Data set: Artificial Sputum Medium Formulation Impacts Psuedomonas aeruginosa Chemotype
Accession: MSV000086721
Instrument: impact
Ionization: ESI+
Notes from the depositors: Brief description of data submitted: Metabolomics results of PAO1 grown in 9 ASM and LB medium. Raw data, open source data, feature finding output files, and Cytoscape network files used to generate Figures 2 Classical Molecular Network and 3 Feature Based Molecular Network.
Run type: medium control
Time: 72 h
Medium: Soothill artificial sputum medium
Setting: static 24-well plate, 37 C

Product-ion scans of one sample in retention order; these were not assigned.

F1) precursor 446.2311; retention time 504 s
446.230|10000
444.237|367
367.111|549
336.115|1868
335.113|4912
334.105|2032
321.092|259
320.092|739
309.090|220
308.102|346
307.081|1907
271.164|203
268.152|220
258.144|220
228.193|216
223.100|298
215.134|203
209.933|208
184.072|990
183.140|208
173.096|268
171.140|467
171.062|212
158.086|208
152.056|199
141.091|225
109.102|208
105.000|225
100.113|199
69.035|303

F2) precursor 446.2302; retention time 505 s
446.231|10000
336.116|944
335.112|6562
334.105|1385
320.089|674
308.085|313
307.081|981
184.072|684
171.139|617
136.061|425
124.998|361

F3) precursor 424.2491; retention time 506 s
406.293|429
379.210|2773
378.207|10000
377.299|880
268.091|598
267.091|1298
239.092|433
212.104|974
211.099|5586
184.072|1359

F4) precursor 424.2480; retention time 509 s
379.210|2742
378.207|10000
267.088|1680
239.094|421
212.102|870
211.099|5269
184.073|497
159.022|537
149.023|435

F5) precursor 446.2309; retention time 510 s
446.230|10000
418.197|183
336.117|418
335.112|2693
334.106|1019
320.092|327
308.099|190
307.081|933
184.071|297
125.001|132

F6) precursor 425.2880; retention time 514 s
425.288|804
380.210|439
379.210|3015
378.205|10000
267.089|1544
239.095|551
212.102|646
211.099|5103
171.103|429

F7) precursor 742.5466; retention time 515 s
742.547|10000
725.542|173
724.535|326
638.501|166
603.535|313
486.306|258
467.376|201
446.234|311
258.171|373
184.073|1588
104.070|4058

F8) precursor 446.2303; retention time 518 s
446.229|10000
418.200|320
387.296|103
366.216|87
336.115|397
335.113|2133
334.103|483
320.092|387
307.083|1111
197.098|88
190.086|109
184.073|337
165.098|103
125.001|180
104.075|90
85.086|88

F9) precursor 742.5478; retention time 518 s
742.547|10000
740.533|126
725.546|206
724.543|321
681.168|122
603.535|296
484.397|125
467.375|319
446.233|126
258.170|719
184.073|1530
154.122|155
109.100|208
105.074|152
104.071|2974
86.061|129

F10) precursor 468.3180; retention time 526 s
468.321|525
466.499|957
426.744|583
398.919|665
395.327|595
382.763|1599
322.184|654
311.347|583
298.278|1354
258.169|2729
252.132|525
249.146|828
242.954|641
233.111|595
211.188|583
188.074|654
186.148|560
186.076|1237
184.988|548
184.073|10000
177.087|805
176.070|770
166.120|1307
161.135|560
151.116|852
140.074|864
138.174|618
137.077|560
136.064|537
132.079|1062
125.001|817
121.100|537
116.061|759
113.137|864
88.120|665
71.053|793

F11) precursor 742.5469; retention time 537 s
742.545|10000
740.529|744
740.496|528
724.546|423
685.409|305
684.403|266
604.545|344
603.540|439
577.531|302
571.485|259
486.295|351
467.372|393
376.137|253
304.098|229
252.128|295
184.073|5723
164.011|400
154.122|377
120.968|318
109.099|249
104.071|3555

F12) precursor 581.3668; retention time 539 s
581.374|919
579.386|1002
579.353|1002
525.891|1103
452.265|809
439.229|2776
424.237|1765
423.234|10000
421.220|754
395.239|1278
393.223|1039
379.208|3015
365.197|1177
351.219|1268
323.179|754
323.146|6562
310.136|965
301.216|1232
295.149|1241
294.166|800
291.152|1112
282.143|2234
279.205|772
267.121|4587
251.125|2059
224.132|754
223.131|3318
211.057|1425
198.049|2556
195.098|1204
184.072|2068
155.108|800
150.104|956
139.038|3511
138.028|4089
109.100|1021

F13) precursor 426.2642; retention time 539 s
381.226|2423
380.222|10000

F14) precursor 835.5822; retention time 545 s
835.581|2693
185.076|457
184.073|10000

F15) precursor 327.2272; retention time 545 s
327.228|3568
312.320|1096
308.296|1180
285.297|2754
284.291|10000
255.116|2978
229.238|1208
208.974|1348
186.220|5283
184.209|1489
175.017|1096
157.007|1348
154.162|1404
151.079|1882
149.026|1096
137.059|1714
137.009|1265
132.985|1433
125.022|1404
123.043|2388
98.985|1657
98.891|1517
97.099|1265

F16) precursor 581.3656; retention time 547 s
545.348|1375
525.900|1506
521.402|1433
448.245|892
439.229|3875
424.239|4006
423.236|10000
394.237|980
393.227|2441
380.210|1608
379.210|2939
365.200|965
351.174|1783
337.161|1578
327.225|1199
324.152|1053
323.150|6084
310.141|994
299.353|936
295.148|1798
291.163|1053
282.141|2091
269.148|950
267.121|4358
267.083|1155
251.128|2866
240.099|936
223.127|1301
222.124|1331
211.057|4502
198.047|6753
196.100|921
195.100|6357
184.073|5059
139.042|1082
138.030|4473

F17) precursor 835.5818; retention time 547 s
835.582|2288
185.077|510
184.073|10000

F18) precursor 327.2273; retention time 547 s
327.225|3104
285.300|4522
284.294|10000
283.973|1519
282.076|1552
223.976|2179
187.226|1288
186.224|9637
183.059|1552
174.177|1452
120.083|1617
112.110|1617
103.096|1321

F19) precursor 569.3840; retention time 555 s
569.384|4448
567.624|602
567.368|535
526.886|680
505.296|524
489.313|714
480.369|535
435.266|513
377.185|1160
331.170|558
330.179|2207
329.176|10000
314.108|535
313.275|635
313.180|2274
291.237|535
286.105|1305
280.196|1460
279.193|9888
278.177|535
260.136|724
241.076|624
239.091|535
238.111|558
227.131|803
226.112|669
214.089|513
199.098|546
184.075|1694
157.106|513
150.094|513
136.065|724
123.039|535
122.081|892
95.086|546
83.089|1260

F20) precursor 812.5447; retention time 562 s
812.545|3843
810.525|1128
755.476|648
754.474|1128
753.470|2798
673.502|759
630.481|630
629.475|2922
341.311|432
333.207|528
185.077|453
184.072|10000
146.980|453

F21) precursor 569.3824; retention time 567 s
569.379|2439
567.445|786
567.373|4011
567.281|772
531.902|948
487.242|1111
435.297|651
423.193|651
399.236|1219
399.180|840
383.213|718
381.224|786
330.174|637
329.177|2683
328.163|1016
327.161|10000
313.122|800
309.175|908
294.081|637
284.094|704
279.191|2737
278.180|1897
277.177|8579
267.165|786
228.192|623
221.116|677
217.107|677
186.158|691
186.034|637
184.075|2520
168.114|786
155.106|1016
121.099|610
111.075|718
104.072|881
99.118|732

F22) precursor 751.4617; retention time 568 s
751.470|1969
749.477|3818
621.368|1284
610.330|3220
609.323|6777
594.331|2546
593.328|10000
566.346|1306
563.316|1404
550.307|1154
549.306|1643
536.328|1490
535.289|958
521.272|2188
508.255|980
493.240|2949
465.249|1469
452.239|1730
437.217|2568
422.225|1599
421.220|5420
394.224|1437
393.228|1991
381.152|2274
377.234|1838
369.147|969
368.145|2817
337.163|1360
310.133|969
309.131|2666
293.134|1371
265.144|1055
240.062|1588
227.128|1099
184.074|7300
181.048|3069

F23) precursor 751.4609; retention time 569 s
751.469|1774
749.486|1626
749.440|1592
705.457|2000
610.327|1252
609.326|6685
594.336|4399
593.331|10000
565.334|1278
564.328|1078
563.322|1461
550.315|1000
549.309|3245
521.306|1208
493.242|2469
480.227|1174
465.243|1174
452.239|1904
437.212|1982
422.223|1200
421.220|7842
405.226|1139
394.232|1208
393.223|2217
381.152|1453
368.145|3904
324.154|1470
310.134|1017
309.132|3999
265.140|2408
253.070|1626
240.062|1921
211.093|2400
195.100|974
184.073|2305
181.049|1809

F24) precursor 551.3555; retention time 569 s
551.358|10000
549.379|803
549.334|1745
513.171|632
492.340|760
491.337|1467
475.303|557
474.343|942
473.444|814
437.213|1018
419.274|643
411.386|835
379.203|953
364.177|739
363.172|707
337.201|525
325.161|514
308.109|717
298.111|696
291.152|1221
275.129|546
267.078|621
264.262|835
237.110|814
227.128|578
205.040|514
196.104|750
191.105|525
191.066|589
185.081|2645
184.075|1274
167.070|3812
165.051|825
149.096|621
139.075|2430
130.090|1221

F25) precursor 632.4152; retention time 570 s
632.413|10000
630.400|875
630.347|1239
630.294|478
574.405|405
572.399|2153
521.294|583
520.299|518
490.371|397
461.318|373
461.272|632
460.267|1571
426.189|551
414.318|389
336.217|389
329.162|518
323.276|373
310.106|356
275.199|364
270.153|364
268.056|421
266.143|364
265.062|364
262.143|534
242.111|364
216.134|623
216.118|356
211.095|1077
202.128|364
196.128|615
184.073|1190
179.102|373
165.053|478
147.119|381
128.062|397
124.048|397

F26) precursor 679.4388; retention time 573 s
679.439|10000
677.930|276
677.461|2888
677.425|1350
647.573|327
632.438|270
622.387|276
595.378|310
568.375|253
557.368|287
519.277|281
505.345|815
491.337|677
489.356|465
473.338|247
425.245|270
423.195|701
422.223|322
421.224|414
401.220|304
397.301|287
363.266|247
337.158|258
333.167|373
211.096|580
204.105|281
202.135|258
198.049|258
197.079|580
195.064|385
184.073|2355
181.049|281
171.099|425
137.058|276
122.080|460
116.069|281

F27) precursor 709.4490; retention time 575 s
709.455|2883
707.519|654
707.468|771
707.365|1584
693.449|495
691.437|578
683.180|495
663.451|788
637.413|1157
636.415|5522
635.412|10000
577.378|444
549.301|495
506.355|712
505.349|1014
476.260|469
453.248|444
449.247|654
447.308|964
421.220|662
408.202|746
407.210|604
405.224|562
379.180|461
377.227|671
349.205|687
349.166|712
319.139|453
307.085|1048
255.119|645
253.072|520
240.064|763
237.107|587
227.127|1157
184.072|1517
143.105|469

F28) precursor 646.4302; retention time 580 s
646.429|10000
644.469|347
644.416|1777
587.421|371
586.405|1036
585.410|404
584.387|528
535.305|437
534.313|504
525.897|950
507.401|366
477.315|1198
474.280|1083
461.327|931
455.334|499
440.341|295
422.224|304
421.224|856
403.252|314
399.238|356
320.149|390
313.283|338
311.158|295
296.148|295
291.159|356
280.155|989
278.140|338
262.145|775
235.154|347
234.149|1345
223.095|423
216.136|318
195.099|442
184.072|1925
123.043|803
95.085|375

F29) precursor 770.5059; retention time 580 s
770.514|4758
768.569|2361
754.538|1702
656.403|3589
641.409|2100
640.404|2062
629.368|1105
628.369|1776
612.375|3130
583.375|1591
580.380|1963
568.352|1068
554.367|1168
553.364|1665
552.355|2646
541.321|1876
540.318|6187
512.287|1193
497.287|1565
496.295|2174
468.299|1305
259.175|1416
258.167|1180
242.177|1714
240.157|2249
229.144|1155
222.151|1056
195.002|2112
185.080|1267
184.072|10000
166.122|1218
164.009|1242
140.146|1068
136.070|1056
132.065|1863
104.072|1727

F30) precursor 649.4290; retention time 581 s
649.431|10000
647.431|6099
611.400|322
591.399|524
590.405|1168
587.413|576
568.419|415
545.907|363
536.297|342
535.307|358
530.381|467
525.895|939
477.315|1302
475.283|446
461.319|1079
456.301|316
455.339|358
421.220|1017
415.265|348
396.273|716
393.190|332
285.132|342
265.109|389
264.273|374
253.108|348
241.106|399
224.099|457
223.096|965
205.084|545
193.085|441
184.073|2330
182.083|384
161.099|379
147.049|322
141.087|436
99.044|306

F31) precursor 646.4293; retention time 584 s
646.430|10000
644.420|373
587.413|878
586.409|2500
584.420|170
545.403|149
535.317|207
534.308|341
527.390|157
526.897|207
526.385|222
525.893|408
507.364|333
489.345|159
475.286|188
474.285|624
414.263|578
362.157|295
334.220|207
302.139|182
298.166|203
281.159|484
280.154|701
278.143|163
263.147|193
262.145|804
244.136|199
235.134|285
234.148|356
216.138|318
207.140|147
184.072|825
180.102|224
123.041|172
122.079|176
111.044|140

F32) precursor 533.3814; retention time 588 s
533.383|9326
531.257|1947
496.304|1131
495.300|10000
418.265|532
417.257|1565
377.179|426
363.175|1131
362.197|541
361.196|1322

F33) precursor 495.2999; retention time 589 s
495.300|10000
493.336|367
493.199|252
476.289|168
441.214|459
413.268|221
363.177|265
355.260|172
305.206|177
282.151|212
279.094|216
252.049|238
251.043|186
197.082|194
169.085|225
147.041|194
137.097|216
130.085|230
96.088|181
67.056|230

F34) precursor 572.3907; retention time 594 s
572.393|10000
570.434|809
570.375|611
552.444|553
513.374|950
512.371|793
462.299|751
461.300|793
461.269|991
460.262|1825
421.666|396
401.257|537
400.246|1775
399.237|735
358.192|421
352.186|396
348.139|991
347.253|570
288.206|405
266.138|718
260.174|438
249.132|594
248.130|3054
247.105|1123
238.142|702
221.118|669
220.097|537
219.105|496
202.123|1008
193.050|553
187.111|462
184.073|743
175.111|479
155.111|421
109.103|487
93.069|405

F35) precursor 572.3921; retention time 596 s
572.394|10000
570.382|1390
546.425|1123
541.220|1123
535.299|1203
512.366|1738
461.266|2566
460.266|1550
455.245|1042
441.256|1016
401.243|1444
400.243|1898
373.247|1123
359.229|1818
315.133|1069
311.213|1256
269.096|1096
266.137|1123
260.165|1871
248.125|1230
247.105|2566
224.104|1283
220.095|1337
209.073|1016
202.124|1925
197.078|1738
195.067|1203
194.087|1096
188.094|1738
181.087|1096
169.048|1042
160.065|1898
149.062|1150
125.059|1069
123.079|1150
97.027|1123

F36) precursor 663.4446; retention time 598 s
663.445|10000
661.459|1174
648.467|127
629.490|104
607.387|164
533.371|162
506.361|289
505.352|866
492.333|116
491.328|421
490.369|134
489.359|484
484.374|148
483.373|164
481.263|109
475.342|644
453.363|218
437.208|104
408.206|477
407.204|1255
381.182|123
328.388|109
327.338|204
326.342|470
303.159|130
288.060|120
225.149|127
213.114|127
211.094|667
194.103|116
181.083|343
171.100|213
155.117|153
155.101|102
155.070|123
104.072|107

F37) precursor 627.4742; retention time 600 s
627.474|4302
526.895|455
525.895|632
378.284|1355
377.281|3853
309.262|2125
308.259|10000
234.193|446
233.190|1440
102.055|405

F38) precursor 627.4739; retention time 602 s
627.473|3684
546.909|454
543.903|661
526.898|1549
525.902|1103
378.283|1144
377.282|3679
310.267|743
309.261|4333
308.258|10000
234.193|880
233.189|1722
196.133|442
102.057|1000

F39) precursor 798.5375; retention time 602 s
798.540|8838
685.440|963
684.436|1254
668.433|1743
658.410|996
657.410|2847
656.399|9478
641.407|3179
640.406|10000
639.395|1021
622.397|1187
611.402|1643
581.389|1560
580.383|3801
541.325|1302
540.317|4358
497.291|3279
496.291|6699
486.302|1385
469.303|1004
468.297|3228
440.302|1104
412.273|2432
399.241|1328
394.257|971
383.237|1328
240.159|3708
229.147|1510
222.150|1270
210.148|1403
184.070|2656
168.135|1768
166.123|1320
155.108|1685
129.078|1179
125.098|1154

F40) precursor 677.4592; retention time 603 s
677.459|10000
675.455|270
622.187|71
619.428|158
607.410|70
545.362|86
506.352|284
505.352|735
491.366|85
490.358|202
489.355|580
483.372|225
467.373|187
422.221|268
421.220|1059
369.254|70
286.165|90
260.171|91
259.093|69
257.106|97
240.093|97
239.091|244
237.076|223
227.130|260
221.083|238
211.093|435
195.099|382
193.087|256
191.073|71
184.074|340
171.101|140
165.091|126
155.110|249
153.092|154
125.095|145
80.022|74
